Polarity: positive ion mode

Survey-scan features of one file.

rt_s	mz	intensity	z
735	111.979	1.3e1	-
735	154.965	1.2e1	-
735	137.967	1.1e1	-
735	405.275	7.1e0	-
735	158.966	4.5e1	-
736	579.302	1.9e1	-
736	449.293	1.1e1	-
736	144.992	1.0e1	-
736	101.010	8.1e0	-
736	349.296	1.3e1	-
736	101.509	1.0e1	-
736	114.015	7.1e0	-
737	130.970	1.7e1	-
737	159.975	1.2e1	-
737	110.519	7.1e0	-
737	163.984	6.1e0	-
737	274.871	8.1e0	-
737	149.954	6.7e0	-
737	108.024	6.1e0	-
738	101.072	1.2e1	-
738	105.956	5.1e0	-
738	350.328	1.0e1	-
739	159.969	1.0e1	-
739	101.513	7.1e0	-
739	128.952	1.8e1	-
739	433.251	1.0e1	-
739	244.889	6.1e0	-
740	201.008	1.6e1	-
740	137.967	1.0e1	-
740	102.034	5.8e0	-
741	102.096	1.2e1	-
742	115.967	2.7e1	-
742	154.979	1.9e1	-
742	415.317	8.1e0	-
743	117.960	1.3e1	-
743	114.018	6.1e0	-
743	183.985	6.1e0	-
743	164.000	5.1e0	-
743	149.031	5.1e0	-
743	124.965	6.1e0	-
743	130.008	6.1e0	-
743	108.517	5.1e0	-
744	179.003	6.1e0	-
744	143.962	3.5e1	-
745	149.992	6.1e0	-
745	114.969	8.4e0	-
745	114.021	6.7e0	-
745	103.962	6.1e0	-
745	102.130	5.1e0	-
746	128.954	1.8e1	-
746	101.507	9.1e0	-
746	101.010	8.1e0	-
747	335.259	2.0e1	-
747	140.998	2.8e1	-
747	140.956	1.0e1	-
748	184.988	4.6e1	-
748	246.880	8.1e0	-
748	241.893	2.3e1	-
748	313.922	7.1e0	-
748	102.508	6.2e0	-
749	138.981	9.1e0	-
749	114.075	6.1e0	-
749	112.519	2.4e1	-
749	142.994	1.0e1	-
750	158.003	1.1e1	-
751	180.994	5.5e0	-
751	186.974	2.3e1	-
751	117.963	1.1e1	-
751	196.001	6.1e0	-
751	149.958	5.5e0	-
752	130.971	1.7e1	-
752	101.014	9.1e0	-
752	178.992	8.0e0	-
753	130.965	1.5e1	-
753	101.972	5.5e0	-
754	223.989	1.6e1	1
754	513.442	6.1e0	-
754	169.971	5.1e0	-
754	517.379	9.8e0	-
754	110.525	9.5e0	-
754	159.973	9.1e0	-
754	153.961	6.5e0	-
756	301.145	1.7e1	-
757	102.092	1.1e1	-
757	242.889	6.1e0	-
758	128.954	1.6e1	-
758	117.963	1.1e1	-
758	195.997	8.1e0	-
758	108.966	6.1e0	-
759	140.956	1.2e1	-
759	110.974	9.1e0	-
760	145.957	1.6e1	-
760	138.983	9.1e0	-
760	241.889	2.7e1	-
760	112.521	2.3e1	-
760	137.966	1.1e1	-
760	109.520	9.1e0	-
760	101.012	7.1e0	-
761	438.393	6.1e0	-
762	138.975	1.4e1	-
762	258.888	1.0e1	-
763	159.968	8.1e0	-
763	239.890	6.1e0	-
763	149.989	6.1e0	-
763	115.966	2.9e1	-
763	117.960	1.5e1	-
764	158.966	3.1e1	-
764	185.992	1.2e1	-
764	430.314	9.1e0	-
764	130.013	8.1e0	-
764	114.015	6.1e0	-
764	102.127	5.1e0	-
764	110.020	4.2e1	-
764	429.327	2.8e1	-
765	165.992	1.6e1	-
765	143.963	4.5e1	-
765	101.509	1.2e1	-
765	288.914	5.2e0	-
766	144.988	1.4e1	-
766	108.964	7.1e0	-
767	242.882	1.1e1	-
767	385.310	8.1e0	-
767	109.020	6.1e0	-
768	100.012	2.2e1	-
768	195.999	8.5e0	-
768	100.955	8.2e0	-
768	114.074	7.1e0	-
768	110.973	5.1e0	-
769	138.979	1.4e1	-
769	158.005	1.4e1	-
769	245.877	1.1e1	-
769	341.900	6.1e0	-
770	143.966	4.6e1	-
770	155.974	7.1e0	-
770	112.518	3.4e1	-
770	243.889	2.3e1	-
771	102.089	9.1e0	-
771	101.070	1.3e1	-
771	140.950	1.1e1	-
771	156.988	1.0e1	-
771	213.897	6.1e0	-
772	186.984	3.2e1	-
772	117.964	1.5e1	-
772	154.963	1.5e1	-
772	112.963	1.1e1	-
772	126.973	5.1e0	-
772	149.029	1.4e1	-
773	113.019	2.1e1	-
773	223.994	1.9e1	-
774	158.963	2.8e1	-
774	169.982	7.1e0	-
774	385.289	1.6e1	-
774	108.964	9.1e0	-
774	408.355	9.1e0	-
774	114.020	7.1e0	-
775	286.904	8.1e0	-
775	101.967	7.1e0	-
775	109.024	7.1e0	-
777	128.955	1.3e1	-
777	394.351	8.1e0	-
777	102.508	5.1e0	-
778	113.017	3.3e1	-
778	156.994	9.4e0	-
778	113.513	5.1e0	-
778	101.068	1.4e1	-
778	101.012	1.3e1	-
779	101.509	1.5e1	-
780	313.910	1.2e1	-
780	565.200	1.1e1	-
780	385.297	1.2e1	-
781	243.893	2.3e1	-
781	531.271	1.9e1	-
781	100.014	1.8e1	-
781	364.343	9.5e0	-
781	111.978	9.1e0	-
781	492.274	6.1e0	-
782	114.073	1.0e1	-
782	182.965	3.0e1	-
782	154.969	2.4e1	-
782	223.990	2.1e1	-
782	510.299	1.3e1	-
782	142.959	6.1e0	-
783	338.278	2.0e1	-
783	101.072	1.5e1	-
783	100.957	8.1e0	-
784	201.980	7.5e0	-
784	102.506	5.1e0	-
784	141.988	3.1e1	-
784	142.993	1.7e1	-
784	245.887	1.4e1	-
784	101.967	8.1e0	-
785	137.964	1.4e1	-
785	128.952	1.3e1	-
785	285.914	7.1e0	-
785	639.185	5.1e0	-
786	163.986	7.9e0	-
787	114.082	9.8e0	-
787	341.268	8.1e0	-
787	590.433	7.1e0	-
787	117.962	1.0e1	-
788	243.889	3.6e1	-
788	223.990	2.2e1	-
788	102.129	9.1e0	-
788	125.967	8.7e0	-
788	113.518	5.1e0	-
788	182.971	3.7e1	-
788	159.971	1.1e1	-
788	112.967	1.0e1	-
789	184.986	4.4e1	-
789	130.968	8.3e0	-
789	241.890	2.9e1	-
790	102.093	8.1e0	-
791	182.192	7.6e0	-
791	102.032	5.1e0	-
791	186.982	3.3e1	-
791	140.961	1.7e1	-
791	149.031	6.1e0	-
791	195.999	6.1e0	-
792	142.992	1.7e1	-
792	313.910	1.1e1	-
793	140.996	3.5e1	-
793	137.965	1.3e1	-
793	154.972	2.2e1	-
793	130.968	8.1e0	-
794	101.010	1.9e1	-
794	147.958	7.6e0	-
795	140.994	3.4e1	-
795	101.509	1.5e1	-
795	141.959	4.1e1	-
796	287.896	6.1e0	-
796	140.998	3.2e1	-
796	165.990	1.8e1	-
796	156.992	1.8e1	-
797	245.882	1.6e1	-
797	102.094	1.0e1	-
797	224.991	6.7e0	-
798	100.012	1.7e1	-
798	128.956	1.3e1	-
799	243.890	3.3e1	-
799	112.518	2.7e1	-
799	313.915	8.7e0	-
800	337.280	4.5e1	-
800	102.034	6.1e0	-
801	158.963	2.5e1	-
801	417.245	2.1e1	-
801	174.958	6.1e0	-
802	113.016	3.0e1	-
802	313.900	1.0e1	-
802	179.003	7.1e0	-
803	153.964	1.0e1	-
803	142.993	1.3e1	-
803	167.987	6.1e0	-
803	201.002	6.1e0	-
804	149.025	8.1e0	-
804	101.964	6.1e0	-
804	284.915	1.1e1	-
805	256.915	1.3e1	-
805	126.970	6.1e0	-
805	102.093	1.2e1	-
805	282.916	6.8e0	-
805	436.244	6.1e0	-
805	465.372	6.0e0	-
806	101.508	1.6e1	-
806	110.970	7.4e0	-
806	111.915	5.1e0	-
807	137.966	1.3e1	-
807	124.961	6.1e0	-
807	109.518	5.1e0	-
807	114.021	1.2e1	-
808	112.517	2.7e1	-
808	185.990	1.2e1	-
809	241.889	3.1e1	-
809	145.954	2.4e1	-
809	101.010	1.1e1	-
809	142.989	2.3e1	-
809	125.971	1.1e1	-
809	112.088	1.0e1	-
810	115.967	2.7e1	-
810	128.959	1.2e1	-
810	223.993	2.6e1	-
810	158.966	2.1e1	-
811	140.952	1.5e1	-
811	101.512	9.8e0	-
811	103.959	6.1e0	-
812	114.077	7.1e0	-
812	224.988	5.6e0	-
812	243.890	4.1e1	-
813	145.960	2.2e1	-
813	100.013	1.8e1	-
814	241.888	2.9e1	-
814	114.018	1.0e1	-
814	201.973	5.1e0	-
814	245.880	1.6e1	-
815	101.507	9.1e0	-
815	149.022	6.1e0	-
815	125.968	8.4e0	-
815	246.878	6.1e0	-
815	103.964	5.1e0	-
816	101.076	1.8e1	-
816	102.098	8.8e0	-
816	102.507	7.1e0	-
817	141.959	3.8e1	-
817	101.071	1.9e1	-
817	108.965	6.1e0	-
817	155.005	6.1e0	-
817	110.523	5.6e0	-
817	165.989	1.7e1	-
817	101.512	1.5e1	-
817	137.965	1.3e1	-
818	154.965	1.3e1	-
818	578.200	1.8e1	-
819	184.991	4.6e1	-
819	579.214	1.0e1	-
819	156.995	9.1e0	-
819	100.953	7.1e0	-
820	540.195	3.8e1	-
820	145.957	1.9e1	-
820	171.155	5.1e0	-
820	113.965	2.3e1	-
820	639.134	1.7e1	-
820	140.956	1.0e1	-
820	443.340	7.1e0	-
820	642.103	6.1e0	-
821	115.966	2.6e1	-
821	685.140	2.0e1	-
821	312.386	5.1e0	-
821	536.188	3.0e1	-
821	300.981	2.7e1	-
821	512.229	1.8e1	2
821	987.529	1.3e1	-
821	1121.414	8.1e0	-
822	711.213	2.0e1	-
822	511.751	1.6e1	-
822	641.104	1.2e1	-
822	102.131	1.1e1	-
822	780.303	8.1e0	-
822	947.503	1.6e1	-
823	966.533	3.6e1	-
823	658.509	6.1e0	-
823	606.607	6.1e0	-
823	101.076	1.8e1	-
824	578.198	3.0e1	-
824	580.215	1.9e1	-
824	291.115	1.3e1	-
824	562.327	1.0e1	-
824	540.685	9.1e0	-
824	1121.369	8.4e0	-
824	790.575	1.4e1	-
825	241.887	2.0e1	-
825	270.607	1.8e1	-
825	117.962	1.1e1	-
826	243.888	3.6e1	-
826	271.095	2.9e1	-
826	138.979	1.6e1	-
826	284.923	1.3e1	-
826	111.120	5.1e0	-
826	537.194	2.9e1	-
826	114.069	8.9e0	-
827	165.990	1.3e1	-
827	399.307	6.1e0	-
827	448.260	3.4e1	-
827	154.999	1.3e1	-
827	101.508	1.2e1	-
827	146.983	8.1e0	-
827	616.588	5.1e0	-
828	223.994	2.2e1	-
828	178.999	1.0e1	-
829	186.978	3.2e1	-
829	747.571	8.1e0	-
829	102.511	6.1e0	-
829	466.279	2.8e1	-
829	114.014	1.3e1	-
829	137.965	1.1e1	-
829	542.203	9.1e0	-
830	142.987	1.7e1	-
830	182.970	3.7e1	-
830	482.410	6.1e0	-
831	100.010	1.8e1	-
832	186.981	2.9e1	-
832	145.957	2.2e1	-
832	101.072	2.1e1	-
832	313.908	1.5e1	-
832	702.541	1.3e1	-
832	385.288	8.9e0	-
832	154.971	1.9e1	-
833	102.132	1.0e1	-
834	548.503	6.1e0	-
834	182.964	3.5e1	-
835	114.021	1.2e1	-
835	102.092	1.0e1	-
835	536.506	5.1e0	-
836	145.960	2.5e1	-
836	158.965	1.5e1	-
836	101.511	1.2e1	-
836	185.989	9.1e0	-
836	186.984	3.0e1	-
837	223.996	2.8e1	-
837	110.516	6.1e0	-
838	658.508	1.6e1	-
838	182.968	4.3e1	-
